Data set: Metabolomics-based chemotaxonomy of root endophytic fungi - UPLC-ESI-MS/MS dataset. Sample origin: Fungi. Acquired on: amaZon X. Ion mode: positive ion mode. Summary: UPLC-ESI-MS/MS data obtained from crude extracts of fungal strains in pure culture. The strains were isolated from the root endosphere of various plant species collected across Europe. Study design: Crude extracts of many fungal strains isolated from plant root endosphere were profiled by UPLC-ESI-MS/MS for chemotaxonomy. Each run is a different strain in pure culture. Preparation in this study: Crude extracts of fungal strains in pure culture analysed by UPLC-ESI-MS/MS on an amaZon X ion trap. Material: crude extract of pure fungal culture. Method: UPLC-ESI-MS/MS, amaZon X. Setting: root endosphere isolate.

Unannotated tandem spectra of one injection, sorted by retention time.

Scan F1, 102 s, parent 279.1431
major, above 15% of base peak: 119.147	119.927	121.019	141.052	149.061	155.146	158.981	180.995	187.897	198.209	205.028	210.038	219.019	219.210	220.099	224.046	228.929	234.873	235.835	243.228	245.052	250.287	251.129	257.949	259.090	259.894	260.931	261.140	262.147	263.100	276.914
minor, below 15%: 151.126	179.928	214.838	232.084	233.117

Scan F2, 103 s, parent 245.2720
major, above 15% of base peak: 120.072	159.154	166.053	180.866	201.051	209.066	217.076	227.018	227.267
minor, below 15%: 120.866	131.115	138.044	145.053	174.079	183.178	185.803	186.210	187.178	189.146	197.177	202.085	209.251	216.149	220.896	222.927	228.834	231.178	237.952

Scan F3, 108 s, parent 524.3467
major, above 15% of base peak: 348.970	506.067	507.024	508.029
minor, below 15%: 281.051	295.084	305.035	330.088	331.051	331.975	333.045	334.147	339.107	344.897	348.054	350.013	366.085	367.084	368.076	424.057	449.938	460.993	463.197	466.234	470.049	472.941	476.945	477.953	488.041	489.039	489.904	492.023	501.307	504.727	514.205	519.616

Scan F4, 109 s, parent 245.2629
major, above 15% of base peak: 120.100	138.043	174.178	186.178	201.012	209.104	217.080	227.102
minor, below 15%: 121.025	143.116	151.084	159.205	170.146	172.896	181.147	184.896	198.021	198.215	198.835	199.065	204.003	209.219	210.053	215.178	216.152	218.114	222.865	226.053	229.146	230.115

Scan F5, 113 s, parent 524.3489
major, above 15% of base peak: 337.224	366.039	506.047	507.127	508.075
minor, below 15%: 281.939	312.115	330.985	331.171	339.131	349.003	350.015	359.366	367.112	408.309	425.143	427.104	429.359	452.209	460.078	461.162	466.243	466.998	477.904	479.002	480.198	484.086	487.040	488.217	488.988	497.524	501.404	502.131	502.507	506.233	509.581

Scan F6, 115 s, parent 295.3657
major, above 15% of base peak: 108.115	109.137	163.157	182.974	211.245	223.146	225.866	234.013	235.085	238.209	239.208	240.188	253.176	258.975	260.053	266.084	266.897	267.180	272.871	275.085	277.175	277.969	280.071	282.710
minor, below 15%: 133.146	161.084	173.147	186.022	195.116	209.085	230.990	260.928	275.820	279.241	280.291	281.959

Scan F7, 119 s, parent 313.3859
major, above 15% of base peak: 109.084	153.084	173.133	185.991	187.110	199.230	217.097	226.081	227.152	252.985	257.224	258.084	267.226	268.108	277.118	279.335	283.882	292.964	293.930	295.078	295.313
minor, below 15%: 113.085	123.148	161.090	195.897	213.147	234.033	251.241	264.817	271.178	286.959	294.056	296.182	296.842	297.190	311.678

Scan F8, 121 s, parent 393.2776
major, above 15% of base peak: 200.115	211.135	249.158	267.077	268.159	269.092	269.285	279.943	309.237	323.312	335.049	348.193	374.010	376.020	376.259	377.251	387.110
minor, below 15%: 145.084	150.022	201.991	239.039	251.195	253.068	267.206	295.202	322.178	335.391	346.181	352.212	356.234	361.258	365.091	365.915	366.960	373.746	390.250

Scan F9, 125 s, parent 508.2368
major, above 15% of base peak: 331.014	349.059	350.097	490.079	491.049
minor, below 15%: 312.120	314.077	321.081	330.021	332.007	332.999	348.018	351.086	366.042	367.084	436.102	444.085	445.035	446.109	454.046	455.023	462.073	464.080	472.092	473.102	492.083

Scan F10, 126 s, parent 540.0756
major, above 15% of base peak: 163.053	249.928	310.077	330.092	348.032	352.853	364.027	382.011	461.950	481.121	493.887	494.855	504.035	506.046	508.830	517.176	517.714	520.834	522.051	523.165	524.038	531.009
minor, below 15%: 284.017	299.963	312.113	390.074	408.904	482.366	491.837	506.732	516.900	520.427	523.794	527.872	529.229	530.116

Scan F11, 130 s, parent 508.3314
major, above 15% of base peak: 331.013	349.023	350.072	490.076	491.093
minor, below 15%: 270.078	330.065	332.087	333.079	348.059	351.068	352.095	366.010	367.106	444.134	446.123	454.114	462.103	462.326	464.063	472.075	473.142	492.077

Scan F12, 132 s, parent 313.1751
major, above 15% of base peak: 111.136	123.153	137.178	171.144	172.991	182.959	185.088	187.006	187.226	189.085	193.990	198.209	201.803	219.147	221.087	224.993	227.186	232.053	253.088	257.257	267.208	268.772	271.083	277.959	283.991	284.878	285.356	285.977	290.991	295.087	296.347	300.777	301.179	303.898	310.346	310.773

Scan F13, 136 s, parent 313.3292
major, above 15% of base peak: 107.053	109.132	123.126	135.066	140.084	144.022	161.112	165.209	171.178	187.147	197.951	199.094	205.897	212.240	227.176	228.080	228.276	232.115	257.220	267.122	271.147	275.897	284.341	284.806	285.811	291.275	293.927	295.203	295.682	296.252	297.084
minor, below 15%: 221.959	235.892	256.898	262.241	267.740

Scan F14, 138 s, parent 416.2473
major, above 15% of base peak: 285.861	304.368	324.990	352.028	353.304	359.905	368.845	370.053	371.100	388.034	388.698	389.173	389.797	390.784	391.994	393.701	393.939	396.823	397.220	397.916	398.121	398.965
minor, below 15%: 277.990	323.959	335.010	354.968	356.053	390.024	390.370	392.899	398.326	399.128	399.438	399.867	400.083	403.881

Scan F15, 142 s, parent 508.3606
major, above 15% of base peak: 331.038	349.048	350.056	490.083	491.064
minor, below 15%: 314.081	321.075	330.069	332.010	333.029	348.046	351.115	366.031	428.084	444.058	446.053	454.076	462.116	464.104	472.073	473.082	492.054

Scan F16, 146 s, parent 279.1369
major, above 15% of base peak: 122.114	124.108	130.990	135.058	148.115	149.010	150.959	161.018	163.074	205.959	218.995	220.023	233.877	235.010	235.991	243.181	245.209	253.991	259.939	263.941	264.244	276.944
minor, below 15%: 133.044	146.053	156.076	180.150	181.084	198.991	200.897	202.147	204.990	223.929	230.053	235.242	250.005	259.178

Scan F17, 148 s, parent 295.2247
major, above 15% of base peak: 117.897	123.083	164.960	167.147	169.084	173.084	192.146	197.055	210.996	212.050	223.053	235.209	239.160	246.084	249.021	253.034	266.958	268.869	270.745	270.904	271.917	275.982	277.128	278.239	279.209
minor, below 15%: 136.053	141.021	153.177	230.959	254.866	265.116	269.803	273.029

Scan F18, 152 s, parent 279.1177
major, above 15% of base peak: 124.150	128.141	130.988	137.147	149.034	156.052	164.994	173.092	177.021	180.039	181.178	195.130	208.068	218.840	219.045	219.997	220.807	224.021	235.967	236.770	243.139	249.994	251.052	252.053	255.928	256.772	258.009	258.835	260.204	261.024	261.193	262.208	265.022	275.085	275.856	277.085

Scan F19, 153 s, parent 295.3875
major, above 15% of base peak: 118.059	148.116	148.959	169.022	187.115	211.193	215.053	218.997	220.021	222.979	223.100	224.929	237.053	238.956	239.262	240.168	243.146	247.803	248.960	252.081	252.928	253.238	253.929	258.303	258.986	259.991	271.969	272.713	274.775	276.062	276.214	277.047	277.258	277.991	279.139
minor, below 15%: 267.196

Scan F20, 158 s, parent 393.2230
major, above 15% of base peak: 195.051	240.192	267.131	268.180	269.214	319.996	320.991	332.081	334.136	347.976	352.125	353.946	370.103	372.982	374.192	374.917	376.294
minor, below 15%: 134.171	199.173	251.202	262.000	262.959	298.807	305.116	333.025	335.039	335.284	336.272	337.243	338.086	351.835	357.866	364.897	369.734	370.846	388.805

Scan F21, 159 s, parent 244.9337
major, above 15% of base peak: 120.085	175.959	183.147	215.024	216.021	216.202	217.069	218.228	225.077	226.095
minor, below 15%: 135.021	157.084	158.996	159.152	161.147	162.147	169.990	175.116	182.115	187.022	189.086	195.053	199.085	201.093	203.887	209.071	210.083	215.259	215.804	221.927	222.274	222.784	227.057	228.178	230.897	235.085

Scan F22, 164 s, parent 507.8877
major, above 15% of base peak: 193.998	253.988	256.022	268.209	311.803	330.992	332.037	334.250	337.053	349.000	351.063	357.305	361.783	410.951	420.212	433.962	435.147	436.038	445.075	446.022	449.277	460.840	462.748	466.090	472.127	478.091	480.454	483.939	487.522	489.835	490.069	491.146	492.106	493.898	494.825	495.369

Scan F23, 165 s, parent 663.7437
major, above 15% of base peak: 495.260	551.258	552.270	607.280	608.312
minor, below 15%: 331.868	332.136	422.084	449.120	496.242	498.053	520.968	521.337	530.803	553.176	573.558	580.430	589.051	594.680	602.668	604.300	607.705	616.800	618.035	619.201	628.803	634.014	638.897	640.366	645.147	645.992	647.313	653.170	655.742	659.305	660.117

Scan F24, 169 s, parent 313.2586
major, above 15% of base peak: 113.053	145.083	156.959	159.053	169.116	171.062	173.040	175.178	184.053	185.084	201.052	213.112	220.968	224.072	227.098	228.208	235.022	238.956	249.959	253.087	253.740	254.213	257.200	267.126	271.071	283.821	284.959	289.053	289.862	293.890	295.030	295.182	296.809	298.084	302.803	310.272

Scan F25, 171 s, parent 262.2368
major, above 15% of base peak: 157.945	175.923	189.908	203.954	217.048	217.973	233.102	233.984	234.951	243.087	244.180
minor, below 15%: 135.866	142.041	158.962	171.984	177.069	179.053	187.022	187.815	188.060	195.105	203.031	203.243	207.115	218.936	220.083	221.846	222.903	231.014	231.949	237.085	243.900	245.076	246.121	247.929	251.864

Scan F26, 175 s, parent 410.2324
major, above 15% of base peak: 382.036	383.032
minor, below 15%: 162.126	190.110	252.992	283.157	284.081	323.178	336.119	364.026	381.096	384.060	385.469	391.228	393.664

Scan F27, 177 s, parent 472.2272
major, above 15% of base peak: 233.968	245.089	261.944	310.089	311.053	312.059	377.085	392.191	410.022	413.425	425.761	427.019	444.150	444.967	445.251	445.947	449.525	451.178	452.812	453.077	454.053
minor, below 15%: 165.006	207.122	240.086	284.022	309.016	336.158	337.126	392.764	397.084	417.096	426.067	437.015	443.184	456.202	469.556

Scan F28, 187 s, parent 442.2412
major, above 15% of base peak: 199.240	250.986	280.115	282.081	283.991	299.897	310.049	344.954	351.855	352.206	364.336	378.952	381.049	382.801	394.892	397.201	399.678	403.075	405.241	408.356	410.964	412.882	413.126	414.039	414.932	415.250	416.083	417.416	418.193	419.335	424.020	424.900	425.362	426.040	428.810	435.959

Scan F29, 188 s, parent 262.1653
major, above 15% of base peak: 157.952	175.946	189.989	203.902	217.938	221.916	233.942	234.928
minor, below 15%: 121.990	130.903	159.147	159.982	161.834	176.965	178.181	187.922	189.185	193.906	199.209	202.903	207.754	214.954	216.927	221.176	222.197	224.022	225.176	231.116	231.841	236.803	242.913	244.130	245.137	246.959	252.981	258.272

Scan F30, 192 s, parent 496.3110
major, above 15% of base peak: 252.029	334.160	335.139	336.066	338.105	420.912	470.235
minor, below 15%: 232.014	252.959	298.022	310.024	315.899	333.054	337.229	356.368	371.016	396.768	412.835	417.834	422.124	427.116	436.099	437.049	451.066	451.909	453.959	467.248	467.522	468.179	469.312	471.553	473.024	477.987	478.911	487.116	489.711

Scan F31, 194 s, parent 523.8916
major, above 15% of base peak: 310.147	330.975	333.176	334.071	335.074	342.803	419.366	419.957	421.912	424.342	429.931	432.212	437.872	443.357	447.907	459.303	460.099	461.019	464.962	465.926	467.156	476.181	479.025	482.832	483.838	487.098	497.128	498.045	501.393	501.806	502.444	505.005	506.118	506.916	513.406	513.897

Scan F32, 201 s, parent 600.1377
major, above 15% of base peak: 571.947	572.926
minor, below 15%: 396.048	445.485	517.847	526.071	535.101	535.937	536.979	552.290	552.964	553.991	555.048	571.063	574.044	577.066	580.565	580.891	581.946	582.968

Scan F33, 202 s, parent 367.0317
major, above 15% of base peak: 159.042	174.980	234.875	238.840	302.999	331.048	349.049
minor, below 15%: 159.983	163.005	173.959	187.989	190.968	195.147	215.084	219.273	279.084	295.866	303.959	307.056	319.967	321.058	322.015	323.770	330.116	332.083	333.133	335.178	336.803	338.075	339.039	340.007	346.943	347.120	348.018	350.014	353.429

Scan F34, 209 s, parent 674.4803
major, above 15% of base peak: 602.996	603.967	619.981	638.034	638.993	640.001	656.000	656.973
minor, below 15%: 506.047	520.010	524.013	548.009	551.019	557.978	559.029	560.021	563.987	565.050	574.051	582.005	584.037	584.981	585.945	587.006	592.014	600.002	601.014	602.023	609.977	612.044	614.868	620.989	636.026	636.994	654.011	658.006

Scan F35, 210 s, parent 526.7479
major, above 15% of base peak: 498.048	499.013	500.014
minor, below 15%: 463.075	497.161	501.025	507.008

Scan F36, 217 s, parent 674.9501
major, above 15% of base peak: 364.022	393.116	405.001	416.209	448.070	486.015	498.184	539.952	543.272	558.976	559.897	577.913	583.124	593.678	611.725	611.939	612.774	615.945	628.918	630.967	632.929	638.005	638.997	640.917	642.232	643.186	647.938	648.835	654.262	655.672	655.985	656.953	657.980	658.194	664.753	666.086

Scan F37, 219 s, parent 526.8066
major, above 15% of base peak: 498.048	499.043	500.044	507.111	508.004	509.033
minor, below 15%: 246.022	299.016	319.011	331.137	332.127	333.092	349.045	350.032	351.037	377.074	430.479	439.178	463.003	466.850	467.123	471.867	479.013	479.951	480.946	482.022	484.953	487.236	489.049	497.110	500.987	502.946	504.457	507.419	509.960	517.523

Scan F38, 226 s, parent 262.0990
major, above 15% of base peak: 157.941	175.903	189.952	192.019	203.898	217.921	230.084	233.949	235.056
minor, below 15%: 129.966	132.013	137.067	159.954	161.021	169.111	170.033	171.918	176.930	182.928	192.938	201.960	203.035	206.011	209.243	216.998	221.856	224.836	226.059	232.204	233.085	243.002	243.190	243.780	245.103

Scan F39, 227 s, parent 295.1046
major, above 15% of base peak: 209.942	211.067	249.076	259.072	265.924	267.265	274.941	275.128	277.114	278.070
minor, below 15%: 123.141	137.089	143.022	153.017	171.212	179.122	187.025	203.897	206.127	219.866	220.891	223.114	225.116	239.991	240.991	247.990	249.834	250.241	252.303	253.176	261.028	265.191	267.953	276.010	284.054	285.960

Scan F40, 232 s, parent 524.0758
major, above 15% of base peak: 331.070	348.089	349.054	350.061	366.062	488.050	506.073	507.100
minor, below 15%: 160.007	176.121	177.091	178.048	206.063	207.984	218.028	286.063	302.103	314.054	330.054	332.079	345.967	351.053	365.043	366.991	428.075	442.048	446.018	451.079	459.992	470.021	471.150	477.958	487.127	489.025	503.938	505.145
